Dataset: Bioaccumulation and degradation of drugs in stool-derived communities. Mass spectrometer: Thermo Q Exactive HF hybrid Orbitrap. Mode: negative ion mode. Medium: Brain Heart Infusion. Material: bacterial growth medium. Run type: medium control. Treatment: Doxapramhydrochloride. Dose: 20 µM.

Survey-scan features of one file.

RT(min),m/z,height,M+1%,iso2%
1.06,92.006,1.4e5,-,-
1.06,319.039,1.4e5,-,-
1.06,343.151,1.3e6,-,-
1.06,273.073,5.1e5,-,-
1.06,165.066,4.9e5,-,-
1.06,365.097,4.8e5,-,-
1.06,193.995,2.8e5,-,-
1.06,261.065,2.8e5,-,-
1.06,146.027,2.3e5,-,-
1.06,320.081,1.9e5,-,-
1.06,233.084,1.6e5,-,-
1.06,317.099,1.4e5,-,-
1.06,79.956,1.3e5,-,-
1.07,116.997,1.6e6,-,-
1.07,425.241,1.1e6,24,-
1.07,212.104,8.2e5,-,-
1.07,226.085,5.3e5,-,-
1.07,325.013,3.9e5,-,-
1.07,473.166,2.3e5,-,-
1.07,96.959,1.9e5,-,-
1.07,439.256,1.7e5,-,-
1.07,257.006,1.7e5,-,-
1.08,181.098,6.9e5,-,-
1.08,470.172,4.6e5,-,-
1.08,315.120,2.8e5,-,-
1.08,290.082,1.6e5,-,-
1.08,507.154,2.3e5,-,-
1.08,153.066,2.0e5,-,-
1.08,111.008,1.7e5,-,-
1.09,519.159,5.9e5,33,-
1.09,329.191,5.4e5,-,-
1.09,272.162,1.6e5,-,-
1.09,438.200,1.5e5,-,-
1.09,243.044,1.3e5,-,-
1.10,225.153,6.4e5,-,-
1.10,293.076,3.1e5,-,-
1.10,238.049,2.4e5,-,-
1.10,233.155,1.8e5,-,-
1.10,232.932,1.5e5,-,-
1.11,148.062,8.7e5,-,-
1.11,167.082,2.4e5,-,-
1.11,162.838,1.9e5,-,-
1.11,255.135,1.5e5,-,-
1.11,428.167,1.3e5,-,-
1.11,155.082,1.3e5,-,-
1.11,487.187,1.3e6,23,-
1.11,290.034,4.8e5,-,-
1.11,171.946,3.2e5,-,-
1.11,263.081,2.5e5,-,-
1.11,317.136,1.9e5,-,-
1.11,320.099,1.7e5,-,-
1.11,477.197,1.5e5,-,-
1.12,455.215,1.4e6,23,-
1.12,147.029,1.2e6,7,-
1.12,202.108,7.2e5,14,-
1.12,101.024,6.8e5,-,-
1.12,509.169,2.2e5,-,-
1.12,475.182,2.0e5,-,-
1.12,568.299,2.0e5,-,-
1.12,111.008,1.8e5,-,-
1.12,295.053,1.8e5,-,-
1.12,472.188,1.7e5,-,-
1.12,279.018,1.5e5,-,-
1.12,430.183,1.4e5,-,-
1.13,230.067,4.6e5,-,-
1.13,225.147,3.5e5,-,-
1.13,179.038,3.2e5,-,-
1.13,228.100,2.3e5,-,-
1.13,316.065,2.3e5,-,-
1.13,206.013,2.1e5,-,-
1.13,168.066,1.1e6,12,-
1.13,186.077,2.4e5,-,-
1.14,174.077,1.4e6,8,-
1.14,376.165,5.6e5,-,-
1.14,203.997,4.9e5,-,-
1.14,142.050,2.7e5,-,-
1.14,169.061,2.0e5,-,-
1.14,138.055,1.4e5,-,-
1.15,327.029,2.8e5,-,-
1.15,196.072,2.5e5,-,-
1.15,248.078,2.1e5,-,-
1.15,502.231,2.0e5,-,-
1.15,201.051,1.9e5,-,-
1.15,500.216,1.4e5,-,-
1.15,273.146,2.1e5,-,-
1.15,157.011,2.0e5,-,-
1.15,126.055,1.5e5,-,-
1.16,182.093,3.4e5,-,-
1.16,296.125,1.7e5,-,-
1.17,258.092,2.9e5,-,-
1.17,403.184,2.3e5,-,-
1.17,210.088,1.4e5,-,-
1.18,211.072,1.2e6,-,-
1.18,175.061,7.0e5,-,-
1.18,378.162,1.9e5,-,-
1.18,89.020,1.4e5,-,-
1.18,213.124,7.6e5,11,-
1.18,310.097,2.8e5,-,-
1.18,160.841,1.8e5,-,-
1.18,424.150,1.5e5,-,-
1.18,185.056,1.3e5,-,-
1.19,80.916,9.0e5,-,-
1.19,335.092,2.3e5,-,-
1.19,256.119,1.8e5,-,-
1.19,89.026,1.5e5,-,-
1.19,364.152,1.5e5,-,-
1.19,164.035,1.5e5,-,-
1.20,78.918,1.0e6,-,-
1.20,204.041,1.0e6,10,-
1.20,454.182,1.8e5,-,-
1.20,160.051,1.5e5,-,-
1.20,226.120,4.8e5,-,-
1.20,326.111,2.1e5,-,-
1.20,362.111,1.4e5,-,-
1.21,239.077,1.4e5,-,-
1.21,319.945,1.3e5,-,-
1.23,116.996,2.3e5,-,-
1.23,223.072,1.5e5,-,-
1.23,229.119,6.1e5,-,-
1.23,113.024,2.8e5,-,-
1.23,195.051,2.7e5,-,-
1.23,89.026,2.6e5,-,-
1.23,311.044,2.5e5,-,-
1.23,354.047,1.9e5,-,-
1.23,356.044,1.9e5,-,-
1.23,321.071,1.8e5,-,-
1.23,230.970,1.4e5,-,-
1.24,320.125,4.9e5,19,-
1.24,149.045,4.4e5,-,-
1.24,309.046,2.2e5,-,-
1.24,140.985,2.0e5,-,-
1.24,228.972,1.3e5,-,-
1.25,345.121,4.4e5,25,-
1.25,289.002,5.7e5,-,-
1.25,309.028,2.2e5,-,-
1.26,299.115,1.1e6,21,-
1.26,435.189,3.7e5,-,-
1.26,224.988,3.4e5,-,-
1.26,373.173,2.6e5,-,-
1.26,131.034,2.6e5,-,-
1.26,259.055,1.7e5,-,-
1.27,379.041,4.5e5,25,107
1.27,527.226,2.1e5,-,-
1.27,130.044,1.3e5,-,-
1.27,257.114,5.6e5,13,-
1.27,227.166,2.8e5,-,-
1.27,227.039,2.8e5,-,-
1.27,276.120,2.4e5,-,-
1.27,338.136,1.7e5,-,-
1.27,444.181,1.5e5,-,-
1.28,287.004,6.9e5,-,-
1.28,314.172,6.2e5,-,-
1.28,183.113,4.5e5,-,-
1.28,423.116,3.1e5,-,-
1.28,358.162,3.0e5,-,-
1.28,226.986,2.9e5,-,-
1.28,450.189,2.1e5,-,-
1.28,198.038,1.9e5,-,-
1.28,333.083,1.7e5,-,-
1.28,280.104,1.5e5,-,-
1.28,454.084,1.5e5,-,-
1.28,456.219,1.5e5,-,-
1.28,287.705,1.4e5,-,-
1.29,82.953,6.3e5,-,-
1.29,269.115,2.5e5,-,-
1.29,430.174,1.4e5,-,-
1.30,206.789,2.9e5,-,-
1.30,227.168,2.1e5,-,-
1.30,204.791,1.9e5,-,-
1.30,261.109,1.7e5,-,-
1.30,163.006,1.5e5,-,-
1.30,144.923,6.4e5,-,-
1.30,394.099,4.6e5,16,108
1.30,199.108,3.7e5,-,-
1.30,335.110,1.9e5,-,-
1.30,289.012,1.8e5,-,-
1.30,507.165,1.7e5,-,-
1.31,177.040,6.3e5,-,-
1.31,296.687,5.4e5,-,-
1.31,182.045,4.7e5,-,-
1.31,250.739,4.4e5,-,-
1.31,380.146,4.2e5,-,-
1.31,296.097,4.2e5,-,-
1.31,252.737,3.3e5,-,-
1.31,197.093,2.9e5,-,-
1.31,297.028,2.6e5,-,-
1.31,307.030,2.5e5,-,-
1.31,292.691,2.2e5,-,-
1.31,229.976,1.5e5,-,-
1.31,339.120,1.4e5,-,-
1.31,452.086,1.3e5,-,-
1.32,329.014,4.4e5,-,-
1.32,331.012,4.0e5,-,-
1.32,248.741,2.4e5,-,-
1.32,341.016,1.8e5,-,-
1.32,196.061,1.8e5,-,-
1.32,182.824,1.8e5,-,-
1.32,285.708,1.7e5,-,-
1.32,275.981,1.6e5,-,-
1.32,341.135,1.5e5,-,-
